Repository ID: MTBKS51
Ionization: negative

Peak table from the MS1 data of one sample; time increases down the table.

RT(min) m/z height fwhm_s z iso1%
18.09 245.810 1.4e1 6 - -
18.09 800.561 1.3e1 5 - -
18.09 145.876 1.3e1 3 - -
18.10 406.760 1.9e1 7 - -
18.10 576.660 1.2e1 3 - -
18.10 137.010 4.4e1 7 - -
18.10 533.702 2.3e1 5 - -
18.10 174.828 8.1e0 4 - -
18.11 541.702 3.7e1 3 - -
18.11 467.782 1.6e1 5 - -
18.11 100.950 1.4e1 5 - -
18.12 671.637 2.4e1 4 - -
18.12 639.633 1.3e1 3 - -
18.12 679.614 9.2e0 3 - -
18.12 506.727 8.1e0 5 - -
18.13 134.873 2.0e1 3 - -
18.13 554.724 9.1e0 6 - -
18.14 180.901 3.1e1 5 - -
18.14 497.716 1.2e1 6 - -
18.14 655.634 1.0e1 3 - -
18.14 138.910 9.7e0 4 - -
18.15 145.933 2.6e1 6 - -
18.15 423.785 1.1e1 4 - -
18.15 127.867 6.8e0 3 - -
18.16 173.873 5.4e1 5 - -
18.16 687.635 1.4e1 5 - -
18.16 623.661 7.1e0 3 - -
18.18 408.775 1.9e1 6 - -
18.19 137.008 4.9e1 15 - -
18.19 180.896 2.2e1 9 - -
18.19 146.883 1.1e1 7 - -
18.20 217.860 4.5e1 12 - -
18.21 567.668 9.1e0 6 - -
18.21 299.809 6.1e0 5 - -
18.21 352.845 2.9e1 5 - -
18.21 730.575 8.1e0 5 - -
18.22 103.918 1.7e1 9 - -
18.23 395.775 1.0e1 4 - -
18.23 611.705 8.1e0 4 - -
18.23 103.946 6.3e0 4 - -
